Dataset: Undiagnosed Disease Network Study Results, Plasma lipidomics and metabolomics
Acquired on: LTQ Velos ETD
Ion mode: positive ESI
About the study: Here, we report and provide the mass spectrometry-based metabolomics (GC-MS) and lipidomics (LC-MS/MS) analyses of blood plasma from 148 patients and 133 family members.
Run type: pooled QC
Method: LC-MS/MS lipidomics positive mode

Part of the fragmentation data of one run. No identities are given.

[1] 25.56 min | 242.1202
m/z 156.0747,"57";167.1611,"49";169.0172,"110";181.9539,"999";182.9936,"121";196.1252,"47";200.0432,"154";206.1478,"62";223.2565,"71";224.0811,"435";225.1610,"117".

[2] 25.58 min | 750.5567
m/z 432.3171,"251";451.3172,"844";453.3376,"999";465.3072,"476";477.3298,"267";479.3517,"818";491.3668,"378";507.3853,"381";533.4854,"226";547.4372,"260";549.4527,"294";561.4260,"474";575.4804,"516";589.4609,"280";715.6771,"304";732.5800,"348";733.6215,"537";750.5558,"735".

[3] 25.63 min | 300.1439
m/z 88.0955,"108";124.9877,"77";131.9149,"43";152.0401,"51";168.0547,"166";191.1116,"122";226.2550,"294";237.1829,"156";240.2287,"510";241.0542,"174";242.2222,"286";244.2930,"119";258.1731,"131";269.1694,"124";282.2413,"999";283.0648,"748".

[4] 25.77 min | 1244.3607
m/z 465.1380,"120";835.6177,"85";895.6871,"115";911.6821,"119";923.2848,"128";959.8292,"76";991.9749,"94";1110.9012,"83";1111.8413,"140";1144.4492,"109";1169.7440,"129";1176.7230,"101";1183.8308,"109";1184.7472,"141";1195.8125,"90";1207.4352,"110";1226.0349,"971";1226.9197,"999".

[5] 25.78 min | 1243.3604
m/z 895.0652,"44";979.7710,"48";1010.9625,"42";1077.2081,"41";1110.8202,"82";1141.2238,"42";1154.9856,"83";1182.9705,"53";1183.7722,"86";1209.0070,"47";1215.8961,"57";1224.8927,"999";1225.8357,"690".

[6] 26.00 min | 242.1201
m/z 73.9438,"49";181.1558,"51";182.0019,"999";183.0031,"77";196.1771,"125";200.0898,"180";224.1573,"285";225.1852,"189".

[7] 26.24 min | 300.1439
m/z 106.1120,"96";121.1033,"45";160.1244,"49";160.9040,"45";168.1716,"78";181.1649,"135";185.1458,"47";198.2405,"64";209.0318,"194";220.9876,"147";226.1615,"56";240.0428,"145";254.2865,"56";265.0998,"369";266.0477,"51";282.2667,"999";283.2836,"306".

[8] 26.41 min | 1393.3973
m/z 436.4285,"213";775.6014,"253";791.4061,"174";963.2726,"183";1073.6862,"259";1167.3563,"160";1232.1913,"221";1263.9679,"155";1288.9517,"247";1308.3483,"219";1320.2795,"156";1327.4348,"169";1332.9530,"238";1333.8157,"635";1335.3226,"471";1356.8873,"195";1375.1174,"999";1376.0243,"847".

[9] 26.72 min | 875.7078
m/z 573.4538,"114";593.4684,"115";595.4575,"999";596.4719,"76";597.4854,"117";599.4989,"67";621.4732,"736";622.4646,"62";875.7076,"838".

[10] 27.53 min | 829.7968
m/z 95.0853,"63";109.1010,"50";225.2212,"105";272.2966,"72";523.4717,"442";570.5474,"999".

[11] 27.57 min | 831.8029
m/z 523.5056,"128";524.4816,"340";525.4561,"349";549.4863,"66";570.6338,"271";571.5776,"894";572.5359,"999";575.4760,"133";577.4595,"45";814.7656,"85".

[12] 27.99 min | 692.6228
m/z 306.1824,"42";369.3703,"275";370.3018,"999";371.3078,"558";674.6870,"82";675.5781,"262".

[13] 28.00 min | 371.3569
m/z 135.0781,"392";148.0836,"368";149.0624,"326";161.1297,"476";162.1284,"523";190.1795,"445";204.1912,"433";216.1817,"450";234.2357,"570";243.2108,"352";244.2280,"999";245.2291,"677";258.2501,"576";260.2584,"589";274.3012,"470";275.2453,"336";288.3171,"459";289.3024,"519".

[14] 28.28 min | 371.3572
m/z 147.0532,"317";161.0793,"307";162.0574,"328";189.1246,"274";190.1031,"314";204.1189,"289";215.1396,"278";216.1226,"389";230.1721,"334";234.1744,"329";243.1733,"431";244.1721,"999";245.1749,"339";258.1998,"505";259.2174,"413";260.2305,"722";274.2501,"462";288.2375,"550".

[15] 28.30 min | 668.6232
m/z 369.2994,"391";370.3167,"999";371.3714,"665";651.6432,"70".

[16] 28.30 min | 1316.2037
m/z 438.5101,"55";915.9902,"67";1037.7983,"63";1183.6003,"234";1223.8965,"107";1238.3091,"117";1249.5491,"41";1255.8899,"59";1263.2362,"103";1272.0575,"111";1273.3011,"72";1280.6769,"63";1285.8250,"70";1286.9930,"142";1298.1412,"999";1299.0245,"591".

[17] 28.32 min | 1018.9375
m/z 369.2487,"999";370.2690,"616";493.4109,"73";494.3884,"56";565.4126,"52";566.4193,"72";647.4929,"152";648.5153,"266";649.4913,"341";650.4925,"533";730.6680,"47".

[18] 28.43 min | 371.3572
m/z 135.0630,"434";136.1173,"464";148.0614,"459";161.0851,"454";162.1055,"528";190.1960,"416";204.1536,"512";216.1865,"473";234.2155,"487";244.2102,"999";245.2369,"686";258.2724,"681";259.2479,"489";260.2770,"553";261.2395,"494";274.2898,"456";288.2723,"549";289.3004,"563".

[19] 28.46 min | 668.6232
m/z 369.2771,"374";370.2775,"999";371.2679,"652";650.4008,"43";651.5273,"49".

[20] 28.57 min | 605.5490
m/z 135.0710,"87";137.0659,"67";149.0714,"76";151.1219,"76";163.0923,"54";165.0612,"68";247.2451,"253";249.2595,"81";265.2517,"999";266.3045,"136";267.2543,"281";321.3207,"194";323.3143,"46";339.2963,"57";341.3336,"262";531.5467,"143";605.5553,"595".

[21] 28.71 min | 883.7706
m/z 577.5016,"101";579.5177,"108";599.4857,"924";600.4697,"144";601.4987,"746";602.4863,"74";605.5397,"133";626.5903,"47";627.5280,"973";628.5023,"86";883.7651,"999".

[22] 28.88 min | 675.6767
m/z 130.9537,"87";138.1548,"80";149.1325,"92";164.9536,"94";193.9386,"86";229.2300,"96";254.1726,"88";261.0211,"88";305.2447,"752";306.2480,"999";307.2513,"412";370.3584,"259";371.3629,"216";406.9619,"109";652.3833,"105".

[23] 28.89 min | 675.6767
m/z 305.1846,"497";306.1887,"999";307.1741,"375";369.2552,"449";370.3266,"53";615.5249,"63";639.3495,"41";657.4579,"175";658.5788,"81".

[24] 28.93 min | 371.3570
m/z 135.0643,"433";161.1024,"411";162.0991,"493";163.1496,"361";190.1171,"436";204.1685,"419";216.1821,"529";234.2178,"380";243.2173,"345";244.2438,"999";245.2029,"439";258.2133,"576";259.2332,"548";260.2507,"666";261.2717,"406";274.2854,"469";288.3159,"519";289.3187,"429".

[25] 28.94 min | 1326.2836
m/z 279.1770,"145";672.9509,"197";724.3257,"313";1038.0977,"340";1042.7859,"385";1161.2180,"227";1193.8201,"402";1238.1583,"566";1248.5536,"336";1262.1483,"242";1266.7893,"404";1277.9401,"193";1279.1268,"976";1282.4153,"738";1289.3927,"947";1308.0013,"334";1308.7252,"401";1310.9054,"999".

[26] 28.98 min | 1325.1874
m/z 673.4165,"280";674.4642,"999";1005.9288,"505";1023.3776,"666";1140.0511,"614";1151.2118,"347";1195.7244,"363";1239.3849,"446";1263.6488,"383";1268.8114,"652";1288.2998,"347";1289.3402,"353";1293.9663,"798";1295.1387,"829";1301.7310,"667";1307.0013,"947";1307.6449,"551";1316.0566,"637".

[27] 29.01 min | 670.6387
m/z 303.2412,"999";369.4109,"151";370.3606,"385";437.1980,"51";555.4844,"122";612.4305,"68";652.7744,"174";653.4890,"103".

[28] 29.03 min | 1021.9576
m/z 368.2913,"114";369.2462,"859";370.2421,"999";371.2333,"334";650.5921,"296";651.5349,"296";652.5514,"457";653.5756,"457";691.6182,"296";698.5037,"138";699.5877,"150";704.6189,"163";732.6792,"148";733.5714,"345";738.6561,"278";739.6691,"566";744.6060,"129";812.7849,"117".

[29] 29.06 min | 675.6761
m/z 305.2146,"578";306.2397,"999";307.2555,"349";369.3318,"68";657.5352,"56".

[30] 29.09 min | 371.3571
m/z 135.0729,"392";136.0151,"478";161.0982,"450";162.1186,"575";176.1009,"385";190.1551,"462";204.1613,"471";216.1782,"451";234.2232,"563";244.2015,"999";245.1950,"655";258.1995,"432";259.2354,"497";260.2441,"604";261.2548,"389";274.2728,"496";288.2722,"525";289.2826,"582".

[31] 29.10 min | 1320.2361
m/z 751.7145,"276";891.9885,"419";935.8169,"392";1090.4232,"512";1092.1862,"336";1104.0544,"286";1146.2052,"370";1190.1743,"940";1206.1002,"396";1234.3525,"296";1257.1503,"278";1260.3464,"944";1261.5403,"278";1274.9792,"310";1284.0502,"576";1291.0035,"368";1301.9707,"999";1302.7546,"441".

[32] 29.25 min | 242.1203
m/z 98.0254,"58";146.1887,"58";154.0513,"47";158.1134,"41";169.0621,"96";182.0214,"999";182.9850,"140";184.0540,"50";196.1057,"57";199.9927,"141";205.1870,"55";207.1202,"98";223.2441,"90";224.1067,"490";225.1507,"102".

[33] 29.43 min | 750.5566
m/z 321.3358,"118";493.2203,"108";516.2654,"114";560.4557,"114";614.0281,"209";627.3322,"141";663.4172,"128";665.2139,"449";674.4376,"119";675.9433,"113";689.6757,"181";690.3901,"340";691.3975,"221";692.3505,"269";715.4546,"147";723.5209,"151";732.2482,"999";733.4081,"620".

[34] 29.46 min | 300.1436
m/z 83.0833,"154";114.0932,"437";122.9112,"43";124.1625,"174";127.0235,"53";155.8362,"83";161.0792,"138";164.0504,"365";212.1787,"138";226.2064,"97";229.1017,"136";237.1497,"486";239.8622,"423";245.1348,"129";258.0811,"96";264.1603,"361";265.1706,"127";282.3162,"999".

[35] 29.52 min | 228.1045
m/z 111.1105,"129";125.9779,"212";138.1291,"117";140.0722,"102";168.0468,"815";170.0941,"781";175.2033,"148";182.1329,"342";187.0457,"849";188.0552,"85";192.1158,"636";193.2328,"107";200.0682,"115";205.1134,"103";209.0400,"135";210.2155,"999";211.2380,"908";224.0899,"94".

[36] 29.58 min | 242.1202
m/z 97.9829,"120";168.1356,"61";169.0527,"114";180.9907,"41";181.9140,"999";183.0298,"120";185.0879,"43";196.0653,"82";199.2300,"65";200.0489,"75";205.0955,"89";223.0789,"45";224.0986,"331";224.9926,"191".

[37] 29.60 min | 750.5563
m/z 371.2133,"271";488.3763,"315";490.4490,"193";614.2219,"393";626.7026,"386";632.2676,"205";636.3171,"208";663.3961,"243";665.2538,"490";674.4981,"206";690.4113,"480";691.6422,"280";692.3516,"992";714.5483,"367";720.1915,"206";731.9338,"374";732.7353,"999";733.5723,"266".

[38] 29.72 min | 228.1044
m/z 97.0584,"77";112.0953,"106";122.9773,"76";156.0654,"86";168.0565,"872";168.9999,"411";170.0362,"555";171.1200,"167";179.9516,"77";182.1611,"123";184.1794,"70";186.2058,"238";187.0071,"478";191.1437,"85";192.1494,"417";193.1500,"297";210.1124,"999";211.1567,"619".

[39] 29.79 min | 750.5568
m/z 382.1207,"233";518.2039,"236";520.2050,"163";546.4388,"133";614.1975,"165";615.0117,"371";620.4766,"126";634.3358,"166";652.3947,"139";663.5825,"559";665.2319,"294";690.5137,"748";691.4155,"383";692.3731,"788";712.0233,"200";714.5372,"241";732.5740,"999";733.5678,"342".

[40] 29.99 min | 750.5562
m/z 283.2292,"206";430.2191,"150";614.1279,"418";632.9551,"143";663.5400,"408";664.5035,"150";665.3852,"521";689.8680,"236";690.5795,"529";691.4933,"398";692.3635,"510";699.3468,"165";704.4145,"142";714.4312,"165";715.6337,"433";731.6467,"133";732.5027,"999";733.4744,"347".

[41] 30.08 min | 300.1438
m/z 102.0170,"182";116.9443,"163";184.8475,"106";190.1128,"172";203.0872,"88";211.2363,"42";214.1557,"40";226.2528,"132";240.1569,"999";240.9297,"74";258.0943,"615";264.3176,"155";265.0028,"92";282.1129,"526";283.1562,"891".

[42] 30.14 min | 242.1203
m/z 98.0794,"62";151.8559,"47";169.0871,"83";181.9346,"999";183.0090,"223";200.0237,"152";206.2008,"64";223.1184,"77";224.1235,"289".

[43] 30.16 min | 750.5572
m/z 381.1089,"164";460.1563,"165";506.3467,"138";549.4962,"159";613.8199,"259";663.1964,"377";665.1043,"196";665.8664,"212";689.7441,"433";690.7545,"435";692.3041,"999";714.1461,"181";714.9127,"169";715.8902,"190";723.5195,"152";731.9431,"255";732.6003,"967";733.6622,"317".

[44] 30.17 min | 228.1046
m/z 106.9938,"66";128.0693,"153";134.0323,"107";164.1692,"78";167.9908,"999";168.9596,"337";169.9969,"669";171.1181,"68";175.1225,"101";182.1511,"239";185.9881,"394";186.9418,"873";187.9760,"109";192.1902,"469";200.1227,"101";204.9898,"86";210.1470,"894";211.1467,"639".

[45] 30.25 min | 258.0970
m/z 119.0713,"47";125.0736,"65";162.0858,"42";164.1325,"94";181.1193,"41";198.1203,"115";199.0121,"65";202.0573,"52";213.1966,"115";215.1344,"74";216.0587,"130";217.8944,"93";230.2205,"73";240.1174,"577";241.1093,"999".

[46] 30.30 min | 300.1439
m/z 82.9984,"108";112.0240,"82";113.0637,"50";123.0072,"64";124.0052,"62";133.0057,"110";136.8242,"83";144.0013,"74";147.8562,"89";200.0506,"159";240.0644,"759";241.7632,"92";245.0645,"297";264.2304,"241";265.1925,"182";282.1612,"999";283.1748,"955";284.1922,"150".

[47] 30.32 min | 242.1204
m/z 98.0472,"61";140.0944,"50";153.0350,"52";169.0799,"120";182.0307,"999";183.0587,"107";200.1598,"56";224.2745,"316";225.2535,"158".

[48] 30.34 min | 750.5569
m/z 506.2885,"203";540.4421,"271";578.4810,"207";661.5322,"239";662.5101,"203";663.4534,"245";665.2361,"560";676.4588,"291";690.4678,"679";691.6481,"397";692.5564,"854";709.7188,"182";714.5518,"271";715.6661,"631";721.1378,"351";731.6498,"201";732.6162,"999";733.5947,"560".

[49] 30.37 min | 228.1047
m/z 85.0818,"63";98.0553,"74";112.1157,"83";126.0450,"58";150.1824,"74";165.1473,"57";167.9783,"786";169.1028,"228";170.1108,"462";182.0650,"266";185.8448,"393";187.0500,"451";188.0163,"67";193.2050,"55";200.2230,"59";210.0866,"999";211.2584,"677";212.0376,"57".

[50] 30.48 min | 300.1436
m/z 121.0377,"148";135.8690,"100";160.0234,"95";226.1215,"86";240.0963,"475";245.1231,"254";257.7673,"182";265.3023,"54";269.8319,"79";282.2479,"675";283.2411,"999".

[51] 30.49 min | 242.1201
m/z 169.1670,"153";181.9294,"999";183.0673,"184";184.0683,"50";196.1001,"61";199.2248,"53";200.1226,"91";206.0924,"63";224.1224,"254";225.1365,"125".

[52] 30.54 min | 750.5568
m/z 303.2196,"999";304.3680,"227";614.1784,"350";615.0351,"215";636.5752,"178";662.5415,"175";663.6154,"201";665.3298,"469";674.3880,"180";689.5354,"184";690.5967,"420";691.5098,"514";692.3555,"770";704.2961,"175";714.7170,"156";715.6984,"489";731.8552,"298";732.5583,"993".

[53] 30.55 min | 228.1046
m/z 150.1190,"197";151.1684,"79";156.1186,"75";165.0631,"75";167.9881,"999";169.0181,"262";169.9636,"914";175.1013,"65";182.0933,"239";183.1711,"87";186.0398,"311";186.9474,"788";187.9771,"86";192.1310,"345";200.1785,"79";205.2389,"125";210.1224,"898";211.0952,"639".

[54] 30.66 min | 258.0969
m/z 103.0451,"95";128.1348,"47";139.9313,"57";151.0279,"50";158.1230,"56";177.2109,"82";198.2478,"190";199.0173,"101";210.1451,"70";213.2159,"303";216.1692,"113";223.1711,"99";240.1685,"567";241.1305,"999".

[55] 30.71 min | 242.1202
m/z 98.1246,"56";169.0431,"84";181.8955,"999";182.9604,"98";184.0679,"119";196.0883,"52";200.0903,"107";206.0193,"61";223.0280,"66";224.1676,"272";225.1679,"96".

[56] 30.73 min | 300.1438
m/z 114.1466,"73";120.9416,"60";137.1137,"501";139.0697,"74";163.1343,"115";210.1062,"541";237.2308,"437";240.0017,"437";240.9347,"55";242.2183,"238";254.1868,"225";257.9439,"107";258.9881,"314";265.3152,"176";283.2337,"999".

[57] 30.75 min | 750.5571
m/z 416.4193,"136";574.6045,"152";614.2994,"191";620.5870,"192";662.6194,"184";663.5657,"334";665.2588,"419";690.5844,"503";692.2462,"632";693.4202,"255";704.7181,"189";714.5327,"213";715.5982,"138";721.3045,"169";731.7120,"228";732.6423,"999";733.5643,"504";741.8958,"157".

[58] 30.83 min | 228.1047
m/z 111.0146,"56";112.0650,"53";125.0692,"58";151.0948,"80";167.9603,"856";170.0729,"454";175.2139,"48";182.0787,"83";186.1411,"250";187.0993,"367";187.9670,"97";192.0934,"379";210.1982,"999";211.1528,"343".

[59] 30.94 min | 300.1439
m/z 90.1092,"177";96.0999,"258";99.0713,"144";109.9499,"197";169.0496,"239";170.0753,"211";192.8409,"126";222.1261,"430";225.9907,"481";232.2396,"141";236.2691,"208";240.1582,"249";253.0753,"262";257.1572,"456";258.9432,"119";265.2130,"147";282.2207,"410";283.2367,"999".

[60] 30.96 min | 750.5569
m/z 254.3072,"145";493.5106,"138";582.4161,"165";614.3164,"152";615.2215,"142";663.1656,"131";664.7966,"144";665.5563,"241";666.1942,"143";690.3031,"354";691.2052,"163";692.4406,"793";704.6268,"145";714.5203,"149";715.6498,"277";721.3356,"145";732.4415,"999";733.2469,"204".
